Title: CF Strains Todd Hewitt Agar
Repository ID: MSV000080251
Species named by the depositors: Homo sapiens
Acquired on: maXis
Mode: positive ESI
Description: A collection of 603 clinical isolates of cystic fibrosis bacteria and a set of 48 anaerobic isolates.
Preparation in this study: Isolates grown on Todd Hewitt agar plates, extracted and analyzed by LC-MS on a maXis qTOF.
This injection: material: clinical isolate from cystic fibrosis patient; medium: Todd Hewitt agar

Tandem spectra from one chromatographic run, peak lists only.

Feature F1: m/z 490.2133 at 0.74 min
102.057 = 12
129.064 = 16
145.096 = 17
147.079 = 11
156.076 = 11
171.075 = 14
189.087 = 35
201.123 = 11
203.103 = 100
204.104 = 13
217.082 = 58
245.075 = 17
274.137 = 21
288.122 = 15

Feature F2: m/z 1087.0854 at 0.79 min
120.082 = 4
166.087 = 18
222.123 = 5
310.132 = 6
318.130 = 5
332.130 = 6
343.239 = 6
382.086 = 6
408.178 = 6
560.131 = 6
801.597 = 6
922.007 = 100
923.010 = 38
924.007 = 15

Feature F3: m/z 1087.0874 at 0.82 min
166.087 = 12
175.121 = 4
237.996 = 4
512.188 = 4
727.248 = 4
922.006 = 100
922.146 = 4
923.011 = 22
924.014 = 4

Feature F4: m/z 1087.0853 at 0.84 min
120.081 = 5
128.928 = 4
166.085 = 17
167.097 = 3
272.162 = 4
310.123 = 3
417.239 = 6
907.485 = 4
920.991 = 5
921.625 = 3
922.008 = 100
922.259 = 3
923.008 = 31
924.013 = 9

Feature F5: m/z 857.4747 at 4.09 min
217.133 = 12
227.103 = 16
245.128 = 20
270.182 = 14
344.183 = 96
367.236 = 12
417.174 = 11
486.305 = 19
514.301 = 24
515.307 = 12
588.304 = 100
589.298 = 40
659.341 = 14
857.475 = 37

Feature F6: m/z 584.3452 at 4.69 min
131.006 = 14
146.098 = 12
147.114 = 14
193.169 = 12
197.164 = 33
212.147 = 13
256.173 = 13
263.139 = 40
264.143 = 14
308.175 = 16
360.191 = 100
361.194 = 42
472.848 = 14
505.257 = 12

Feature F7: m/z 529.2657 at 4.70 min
130.065 = 12
215.143 = 8
217.132 = 12
227.118 = 100
228.120 = 33
229.155 = 13
255.112 = 68
256.116 = 11
283.104 = 47
284.114 = 14
338.077 = 8
380.159 = 8
391.229 = 8
421.267 = 8

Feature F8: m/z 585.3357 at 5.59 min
120.079 = 17
123.117 = 21
160.030 = 17
172.963 = 20
177.026 = 18
184.094 = 17
216.124 = 100
217.828 = 22
255.150 = 19
324.222 = 18
325.247 = 18
371.218 = 29
372.228 = 17
442.955 = 19

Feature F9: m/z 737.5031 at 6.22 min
117.092 = 27
127.035 = 12
127.154 = 14
140.068 = 11
149.074 = 12
176.062 = 17
244.126 = 12
308.109 = 14
401.878 = 13
437.197 = 26
574.021 = 12
645.079 = 11
695.456 = 13
737.502 = 100

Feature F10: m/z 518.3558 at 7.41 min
154.086 = 21
164.071 = 19
175.043 = 20
206.941 = 17
229.122 = 20
239.129 = 21
242.281 = 67
273.094 = 17
306.857 = 21
369.030 = 19
401.310 = 34
447.320 = 57
480.997 = 20
518.357 = 100

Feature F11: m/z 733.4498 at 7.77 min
86.099 = 42
154.083 = 52
184.072 = 48
260.959 = 48
339.115 = 42
552.867 = 62
591.542 = 90
592.541 = 74
594.160 = 42
613.223 = 44
638.988 = 51
644.018 = 42
730.433 = 62
733.456 = 100

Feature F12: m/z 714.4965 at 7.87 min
70.090 = 13
111.117 = 11
120.967 = 32
265.225 = 12
292.953 = 13
403.142 = 11
419.266 = 12
471.293 = 12
551.494 = 13
577.519 = 100
577.591 = 11
578.528 = 12
599.507 = 13
606.566 = 13

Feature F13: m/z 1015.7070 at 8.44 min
183.097 = 11
231.110 = 16
251.158 = 12
278.190 = 14
344.769 = 12
355.275 = 14
371.946 = 14
519.263 = 15
520.260 = 12
635.962 = 12
685.437 = 91
685.686 = 14
686.436 = 100
690.018 = 12

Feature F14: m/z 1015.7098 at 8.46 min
301.065 = 9
353.266 = 9
354.267 = 9
355.275 = 12
520.263 = 14
623.286 = 10
669.036 = 10
684.283 = 11
685.434 = 100
686.437 = 41
687.441 = 14
687.691 = 9
703.451 = 10
888.061 = 9

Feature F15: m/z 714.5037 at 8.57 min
83.090 = 11
93.073 = 12
109.099 = 10
124.083 = 11
164.011 = 34
239.237 = 19
308.302 = 14
456.105 = 11
552.510 = 19
553.569 = 13
575.498 = 13
577.518 = 100
671.445 = 11
714.507 = 16

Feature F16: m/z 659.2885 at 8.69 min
99.040 = 12
208.974 = 13
329.033 = 11
375.274 = 11
378.837 = 11
380.239 = 11
433.187 = 11
439.206 = 14
495.265 = 100
551.326 = 40
580.057 = 11
607.384 = 15
656.392 = 11
659.281 = 63

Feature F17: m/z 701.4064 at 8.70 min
133.092 = 14
232.036 = 14
373.900 = 15
462.714 = 19
475.550 = 13
506.183 = 17
563.501 = 32
584.259 = 14
658.870 = 20
659.282 = 100
660.288 = 43
661.298 = 30
677.308 = 19
698.962 = 13

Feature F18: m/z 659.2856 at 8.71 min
99.089 = 9
162.056 = 11
222.189 = 11
243.148 = 12
319.141 = 10
363.161 = 13
363.286 = 10
383.136 = 11
406.201 = 11
495.262 = 72
551.326 = 39
607.389 = 24
653.024 = 11
659.282 = 100

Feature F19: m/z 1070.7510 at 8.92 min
221.173 = 72
236.161 = 47
250.174 = 60
250.222 = 16
251.178 = 30
266.173 = 40
267.177 = 21
362.306 = 21
406.292 = 22
408.308 = 85
409.307 = 23
685.433 = 100
686.444 = 53
687.442 = 19

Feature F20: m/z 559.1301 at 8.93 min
136.086 = 15
203.099 = 14
230.983 = 15
259.064 = 16
300.790 = 15
302.215 = 15
337.003 = 14
357.070 = 21
359.111 = 22
374.100 = 16
422.831 = 18
461.295 = 17
491.288 = 14
559.129 = 100

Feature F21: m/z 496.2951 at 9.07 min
162.917 = 16
163.113 = 15
177.124 = 17
182.898 = 11
219.177 = 14
236.127 = 13
247.014 = 12
301.208 = 11
337.178 = 14
367.200 = 14
384.137 = 17
439.374 = 12
494.573 = 12
496.291 = 100

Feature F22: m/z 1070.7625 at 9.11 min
221.168 = 22
250.185 = 14
266.184 = 17
267.177 = 15
383.199 = 13
406.331 = 100
407.332 = 15
408.324 = 19
428.837 = 12
468.704 = 12
496.143 = 12
685.433 = 39
686.438 = 16
763.662 = 13

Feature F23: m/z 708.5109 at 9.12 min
184.070 = 18
494.037 = 12
495.260 = 48
496.274 = 22
537.384 = 14
551.325 = 64
552.323 = 36
553.337 = 17
607.389 = 100
607.464 = 21
608.398 = 38
663.451 = 100
664.458 = 40
665.453 = 18

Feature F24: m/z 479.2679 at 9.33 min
69.899 = 14
107.085 = 14
188.989 = 13
223.064 = 11
242.891 = 12
260.988 = 13
291.085 = 13
299.038 = 13
335.304 = 12
365.005 = 10
375.212 = 10
460.344 = 12
476.282 = 11
479.267 = 100

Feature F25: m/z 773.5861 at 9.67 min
139.098 = 8
175.132 = 9
184.107 = 8
219.115 = 8
219.175 = 17
280.872 = 8
349.272 = 7
391.123 = 10
407.396 = 10
504.502 = 8
632.532 = 9
771.498 = 12
771.565 = 9
773.589 = 100

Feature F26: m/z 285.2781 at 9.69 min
105.029 = 10
130.071 = 13
146.060 = 11
147.065 = 20
161.058 = 11
173.953 = 15
175.063 = 64
184.071 = 12
186.054 = 100
187.071 = 11
188.072 = 12
201.084 = 12
202.083 = 17
212.104 = 12

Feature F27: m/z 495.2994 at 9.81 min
102.070 = 9
118.084 = 11
145.103 = 8
184.884 = 8
190.899 = 10
273.962 = 8
295.836 = 8
327.301 = 7
338.340 = 8
340.332 = 8
390.274 = 7
493.287 = 7
493.688 = 7
495.299 = 100

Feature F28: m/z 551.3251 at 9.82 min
87.045 = 13
91.057 = 12
152.145 = 11
157.083 = 23
255.229 = 14
278.940 = 14
293.263 = 12
298.339 = 12
328.219 = 12
338.336 = 12
397.264 = 13
401.197 = 12
549.377 = 14
551.330 = 100

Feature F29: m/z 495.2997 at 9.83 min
81.069 = 14
99.082 = 14
124.942 = 15
162.907 = 25
184.891 = 16
187.149 = 13
264.138 = 16
277.140 = 14
294.047 = 16
413.263 = 16
431.377 = 14
448.328 = 14
482.507 = 17
495.299 = 100

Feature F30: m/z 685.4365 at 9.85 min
87.045 = 15
110.899 = 6
177.111 = 5
181.948 = 6
228.197 = 5
244.160 = 7
255.153 = 5
313.214 = 5
343.774 = 6
365.100 = 5
399.149 = 5
505.338 = 5
683.454 = 5
685.433 = 100
